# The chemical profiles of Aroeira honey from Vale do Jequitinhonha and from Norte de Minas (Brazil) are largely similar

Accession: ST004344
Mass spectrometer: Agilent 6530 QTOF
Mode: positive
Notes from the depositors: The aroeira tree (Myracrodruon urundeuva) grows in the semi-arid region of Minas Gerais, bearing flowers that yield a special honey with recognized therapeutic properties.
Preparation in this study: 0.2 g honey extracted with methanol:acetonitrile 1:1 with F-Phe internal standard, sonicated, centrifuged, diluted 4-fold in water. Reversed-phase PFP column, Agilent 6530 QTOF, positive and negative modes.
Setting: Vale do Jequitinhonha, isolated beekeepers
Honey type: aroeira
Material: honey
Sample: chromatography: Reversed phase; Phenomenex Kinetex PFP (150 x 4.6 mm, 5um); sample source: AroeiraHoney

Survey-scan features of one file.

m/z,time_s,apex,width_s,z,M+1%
271.263,88,1.1e3,9,-,-
105.036,88,1.1e3,5,-,-
216.978,89,1.1e3,3,-,-
111.044,90,1.8e3,21,-,-
382.149,92,1.1e3,6,-,-
141.960,93,1.4e3,3,-,-
152.980,94,1.5e3,15,-,-
138.964,96,3.4e3,49,-,-
122.965,96,1.2e3,5,-,-
353.302,96,1.3e3,12,-,-
141.001,96,1.2e3,26,-,-
104.009,97,1.6e3,17,-,-
371.318,97,1.4e3,7,-,-
392.288,98,1.7e3,43,-,-
110.976,98,1.1e3,16,-,-
393.298,99,1.7e3,15,-,-
441.802,100,1.2e3,43,-,-
371.315,101,1.3e3,35,-,-
250.086,101,1.3e3,39,-,-
382.144,101,1.2e3,8,-,-
109.944,102,2.0e3,3,-,-
125.928,102,1.4e3,4,-,-
121.029,102,4.4e3,5,-,-
122.097,102,4.0e3,2,-,-
329.172,102,1.6e3,9,-,-
297.241,103,1.8e3,5,-,-
315.158,103,1.5e3,4,1,32
255.267,103,1.4e3,3,-,-
113.059,103,1.2e3,8,-,-
244.942,103,1.7e3,64,-,-
118.919,104,5.0e3,53,-,-
255.269,104,1.1e3,7,-,-
109.101,104,1.5e3,16,-,-
271.261,104,1.3e3,7,-,-
133.064,104,1.1e3,10,-,-
134.942,105,1.3e3,11,-,-
129.054,105,1.6e3,7,-,-
273.186,106,1.6e3,8,1,28
234.148,106,1.4e3,11,-,-
371.321,106,1.4e3,10,-,-
422.328,106,1.1e3,6,-,-
135.081,107,1.5e3,7,-,-
193.930,107,1.1e3,17,-,-
243.941,109,1.1e3,8,-,-
122.097,109,2.3e3,7,-,-
109.944,109,1.6e3,5,-,-
140.954,110,1.9e3,4,-,-
234.152,111,1.1e3,5,-,-
232.134,113,2.5e3,70,1,23
127.074,113,1.3e3,7,-,-
166.961,113,1.1e3,6,-,-
110.071,115,1.6e3,31,-,-
129.101,115,1.3e3,8,-,-
140.958,116,2.2e3,12,-,-
152.903,117,2.4e3,15,-,-
419.314,117,1.6e3,9,-,-
137.967,117,1.2e3,5,-,-
122.097,118,2.4e3,3,-,-
109.944,118,1.8e3,4,-,-
329.176,118,1.3e3,7,-,-
142.906,118,1.2e3,23,-,-
179.071,118,1.5e3,8,-,-
105.034,119,1.2e3,13,-,-
382.147,119,1.1e3,6,-,-
271.263,119,1.1e3,7,-,-
141.002,119,1.1e3,14,-,-
141.958,120,1.1e3,6,-,-
193.930,120,1.1e3,10,-,-
234.150,121,1.1e3,14,-,-
242.944,121,4.9e3,64,-,-
134.942,121,1.1e3,18,-,-
353.304,123,1.4e3,11,-,-
109.029,124,3.6e3,13,-,-
121.956,124,1.5e3,6,-,-
166.959,124,4.8e3,6,1,15
122.950,124,1.5e3,4,-,-
102.972,124,1.3e3,5,-,-
146.960,125,3.9e3,5,-,-
110.975,125,1.5e3,9,-,-
116.996,125,1.3e3,4,-,-
250.912,125,1.1e3,4,-,-
173.935,125,5.0e3,3,-,-
112.972,125,4.8e3,4,-,-
188.914,125,4.7e3,3,1,21
143.055,125,4.4e3,4,-,-
185.962,125,3.9e3,2,-,-
179.902,125,3.0e3,3,-,-
128.024,125,2.7e3,4,-,-
100.956,125,2.7e3,8,-,-
204.887,125,2.6e3,4,-,-
110.960,125,2.5e3,3,-,-
156.960,125,2.4e3,4,-,-
143.970,125,2.2e3,7,-,-
249.044,125,2.0e3,5,-,-
175.931,125,2.0e3,2,-,-
176.929,125,1.9e3,3,-,-
167.894,125,1.7e3,4,-,-
129.003,125,1.7e3,5,-,-
137.904,125,1.5e3,3,-,-
129.021,125,1.4e3,5,-,-
